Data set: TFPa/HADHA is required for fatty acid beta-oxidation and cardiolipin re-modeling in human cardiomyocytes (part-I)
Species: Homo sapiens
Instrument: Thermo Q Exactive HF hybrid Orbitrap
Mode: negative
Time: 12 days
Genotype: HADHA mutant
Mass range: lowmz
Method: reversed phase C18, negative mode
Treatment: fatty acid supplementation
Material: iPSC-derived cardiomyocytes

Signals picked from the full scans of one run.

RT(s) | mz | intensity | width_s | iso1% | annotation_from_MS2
2 | 114.935 | 3.1e6 | 9 | - |
4 | 232.975 | 2.4e6 | 10 | - |
5 | 116.927 | 3.8e6 | 3 | - |
5 | 116.927 | 4.3e6 | 6 | - |
6 | 134.894 | 2.3e6 | 2 | - |
6 | 158.938 | 1.6e6 | 5 | 1 |
6 | 143.915 | 2.0e6 | 9 | - |
10 | 146.965 | 1.7e6 | 3 | - |
17 | 141.016 | 3.2e6 | 2 | - |
18 | 146.965 | 1.6e6 | 4 | - |
20 | 116.927 | 1.6e6 | 6 | - |
21 | 197.807 | 1.7e7 | 2 | - |
21 | 195.810 | 1.3e7 | 3 | - |
21 | 199.804 | 8.1e6 | 2 | - |
21 | 153.868 | 5.2e6 | 1 | - |
21 | 628.057 | 3.8e6 | 2 | - |
21 | 155.865 | 3.6e6 | 1 | - |
21 | 302.533 | 2.9e6 | 2 | - |
21 | 606.075 | 1.1e8 | 2 | 20 |
21 | 291.083 | 4.4e7 | 1 | 11 | EDTA, C10H16N2O8 [M-H]-
21 | 170.832 | 2.1e7 | 1 | 5 |
21 | 168.835 | 1.4e7 | 1 | - |
21 | 378.152 | 1.2e7 | 1 | - |
21 | 367.244 | 6.6e6 | 1 | - |
21 | 174.828 | 5.0e6 | 1 | - |
21 | 170.045 | 1.7e6 | 1 | - |
21 | 613.140 | 1.7e6 | 1 | - |
21 | 414.128 | 1.6e6 | 1 | - |
22 | 146.045 | 6.1e8 | 1 | 6 |
22 | 128.034 | 9.6e7 | 1 | 6 |
22 | 245.043 | 4.6e7 | 2 | 7 |
22 | 308.099 | 2.7e7 | 1 | 12 |
22 | 134.893 | 2.7e7 | 3 | - |
22 | 565.048 | 2.6e7 | 2 | 17 | Uridine diphosphate glucose, C15H24N2O17P2 [M-H]-
22 | 160.841 | 2.5e7 | 2 | 3 |
22 | 267.073 | 2.2e7 | 2 | 9 |
22 | 188.056 | 1.6e7 | 2 | 8 |
22 | 199.037 | 1.1e7 | 2 | - |
22 | 287.052 | 9.7e6 | 2 | 11 |
22 | 160.061 | 9.5e6 | 1 | - |
22 | 333.059 | 9.2e6 | 2 | 12 |
22 | 290.088 | 9.0e6 | 1 | - |
22 | 241.012 | 7.7e6 | 3 | - |
22 | 217.083 | 7.6e6 | 1 | - |
22 | 326.065 | 7.4e6 | 1 | - |
22 | 164.835 | 7.3e6 | 2 | - |
22 | 192.033 | 5.2e6 | 2 | - |
22 | 189.033 | 5.0e6 | 1 | - |
22 | 181.050 | 4.7e6 | 1 | - |
22 | 115.002 | 4.2e6 | 2 | - |
22 | 203.067 | 4.0e6 | 1 | - |
22 | 231.018 | 3.9e6 | 2 | - |
22 | 256.077 | 3.7e6 | 1 | - |
22 | 243.968 | 3.2e6 | 1 | - |
22 | 135.894 | 3.1e6 | 3 | - |
22 | 193.035 | 2.9e6 | 1 | - |
22 | 111.019 | 2.8e6 | 1 | - |
22 | 273.038 | 2.7e6 | 2 | - |
22 | 328.062 | 2.6e6 | 1 | - |
22 | 173.056 | 2.3e6 | 1 | - |
22 | 147.042 | 2.2e6 | 1 | - |
22 | 244.094 | 2.1e6 | 1 | - |
22 | 116.034 | 2.0e6 | 1 | - |
22 | 369.241 | 2.0e6 | 1 | - |
22 | 318.076 | 1.7e6 | 1 | - |
22 | 158.846 | 1.6e6 | 2 | - |
22 | 174.040 | 6.7e8 | 2 | 6 |
22 | 218.103 | 8.5e7 | 2 | 9 |
22 | 130.050 | 2.3e7 | 2 | 7 |
22 | 135.029 | 1.5e7 | 1 | - |
22 | 353.049 | 1.5e7 | 1 | 19 |
22 | 377.086 | 1.2e7 | 3 | - |
22 | 254.080 | 1.2e7 | 2 | - |
22 | 117.018 | 1.1e7 | 1 | - |
22 | 221.012 | 1.1e7 | 1 | - |
22 | 114.018 | 8.0e6 | 2 | 9 |
22 | 195.050 | 5.5e6 | 1 | - |
22 | 203.001 | 5.4e6 | 1 | 18 |
22 | 379.082 | 4.4e6 | 1 | - |
22 | 156.029 | 3.8e6 | 1 | - |
22 | 306.077 | 3.4e6 | 3 | - |
22 | 305.046 | 3.0e6 | 2 | - |
22 | 133.991 | 2.9e6 | 1 | - |
22 | 192.066 | 2.6e6 | 1 | - |
22 | 110.975 | 2.4e6 | 2 | - |
22 | 133.032 | 2.1e6 | 2 | - |
22 | 147.029 | 2.0e6 | 1 | - |
22 | 175.037 | 1.8e6 | 1 | - |
22 | 165.039 | 1.8e6 | 2 | - |
22 | 112.039 | 1.8e6 | 2 | - |
22 | 173.081 | 1.5e6 | 2 | - |
22 | 215.032 | 1.6e8 | 3 | 7 |
22 | 187.041 | 3.1e7 | 2 | 7 |
22 | 217.048 | 1.1e7 | 3 | - |
22 | 186.045 | 8.6e6 | 1 | - |
22 | 187.097 | 5.4e6 | 2 | 5 |
22 | 230.997 | 4.8e6 | 2 | - |
22 | 303.050 | 4.3e6 | 3 | - |
22 | 279.039 | 4.2e6 | 2 | - |
22 | 219.045 | 3.9e6 | 2 | - |
22 | 333.091 | 3.5e6 | 1 | - |
22 | 172.991 | 2.5e6 | 2 | - |
22 | 192.048 | 1.8e6 | 2 | - |
22 | 207.012 | 1.8e6 | 2 | - |
23 | 277.074 | 2.1e7 | 2 | 9 |
23 | 276.077 | 4.8e6 | 2 | - |
23 | 279.089 | 4.3e6 | 2 | - |
23 | 297.080 | 3.4e6 | 2 | - |
23 | 256.059 | 2.0e6 | 2 | - |
24 | 132.029 | 6.7e7 | 3 | - |
24 | 242.080 | 7.3e6 | 2 | - |
24 | 292.072 | 6.7e6 | 2 | - | C8H20NO6P [M+Cl]-
24 | 325.184 | 5.7e6 | 2 | - |
24 | 216.098 | 4.9e6 | 3 | 8 |
24 | 311.169 | 2.9e6 | 2 | - |
24 | 339.200 | 2.8e6 | 2 | - |
24 | 294.069 | 2.2e6 | 2 | - |
24 | 179.055 | 6.9e7 | 2 | 7 |
24 | 239.077 | 5.3e7 | 1 | 10 |
24 | 145.061 | 4.0e7 | 1 | 6 |
24 | 214.048 | 3.5e7 | 2 | 5 |
24 | 114.055 | 1.8e7 | 1 | 6 |
24 | 316.117 | 1.4e7 | 2 | 10 | C8H20NO6P [M+CH3COO]-
24 | 116.070 | 9.1e6 | 1 | - |
24 | 180.066 | 8.4e6 | 1 | - |
24 | 225.061 | 6.0e6 | 1 | - |
24 | 161.045 | 5.2e6 | 2 | - |
24 | 369.121 | 3.3e6 | 1 | - |
24 | 113.023 | 2.5e6 | 2 | - |
24 | 302.101 | 1.8e6 | 1 | - |
24 | 151.025 | 1.7e6 | 2 | - |
24 | 269.088 | 4.3e7 | 1 | - |
24 | 130.086 | 3.2e7 | 1 | 8 |
24 | 391.289 | 8.4e6 | 2 | 25 |
24 | 164.071 | 7.0e6 | 4 | 10 |
24 | 131.045 | 6.5e6 | 1 | - |
24 | 310.151 | 5.7e6 | 1 | - |
24 | 268.104 | 3.9e6 | 1 | - |
24 | 148.043 | 3.2e6 | 1 | - |
24 | 294.120 | 3.1e6 | 1 | - |
24 | 104.034 | 2.9e6 | 1 | - |
24 | 203.082 | 2.5e6 | 1 | - |
24 | 296.135 | 2.2e6 | 1 | - |
24 | 119.034 | 2.1e6 | 2 | - |
25 | 181.071 | 1.5e7 | 1 | 4 |
25 | 170.043 | 9.6e6 | 3 | - |
25 | 198.074 | 5.8e6 | 1 | - |
25 | 200.053 | 4.8e6 | 2 | - |
25 | 196.058 | 4.4e6 | 1 | - |
25 | 156.027 | 3.9e6 | 2 | - |
25 | 227.065 | 3.8e6 | 3 | - |
25 | 416.053 | 2.9e6 | 1 | - |
25 | 116.971 | 2.7e6 | 1 | - |
25 | 230.047 | 2.0e6 | 2 | - |
25 | 213.049 | 1.8e6 | 2 | - |
25 | 151.060 | 1.6e6 | 1 | - |
25 | 141.016 | 7.1e8 | 3 | 4 |
25 | 305.023 | 1.8e8 | 2 | 9 |
25 | 387.026 | 1.2e8 | 1 | - |
25 | 223.020 | 1.1e8 | 3 | - |
25 | 127.000 | 4.3e7 | 5 | 3 |
25 | 403.000 | 3.3e7 | 2 | 14 |
25 | 320.997 | 3.1e7 | 3 | 8 |
25 | 291.007 | 2.7e7 | 2 | 8 |
25 | 485.003 | 2.2e7 | 2 | 13 |
25 | 567.006 | 1.5e7 | 2 | 14 |
25 | 212.090 | 1.3e7 | 3 | 10 |
25 | 168.066 | 9.8e6 | 4 | 9 |
25 | 209.004 | 8.9e6 | 3 | - |
25 | 649.010 | 8.6e6 | 1 | 16 |
25 | 171.027 | 8.0e6 | 2 | - |
25 | 388.985 | 7.0e6 | 3 | - |
25 | 470.988 | 5.4e6 | 2 | - |
25 | 731.014 | 5.0e6 | 1 | - |
25 | 552.991 | 4.5e6 | 2 | 18 |
25 | 582.981 | 3.4e6 | 2 | - |
25 | 376.096 | 3.2e6 | 2 | - |
25 | 250.031 | 3.2e6 | 2 | - |
25 | 634.994 | 3.2e6 | 2 | - |
25 | 334.050 | 3.1e6 | 1 | - |
25 | 168.027 | 3.1e6 | 3 | - |
25 | 294.094 | 3.0e6 | 1 | - |
25 | 358.995 | 2.6e6 | 4 | - |
25 | 276.992 | 2.2e6 | 5 | - |
25 | 374.014 | 2.1e6 | 2 | - |
25 | 252.047 | 1.9e6 | 1 | - |
25 | 186.038 | 1.8e6 | 3 | - |
25 | 440.998 | 1.7e6 | 2 | - |
25 | 263.097 | 1.6e6 | 2 | - |
25 | 306.981 | 4.8e6 | 3 | - |
25 | 500.977 | 3.2e6 | 3 | 9 |
25 | 228.049 | 2.0e6 | 3 | - |
25 | 664.983 | 1.6e6 | 2 | - |
25 | 171.102 | 1.6e6 | 1 | - |
26 | 336.971 | 2.9e6 | 3 | - |
26 | 156.990 | 3.8e7 | 3 | 4 |
26 | 130.086 | 1.2e7 | 2 | - |
26 | 238.994 | 5.9e6 | 3 | 9 |
26 | 418.974 | 4.1e6 | 3 | 9 |
26 | 142.974 | 2.1e6 | 5 | - |
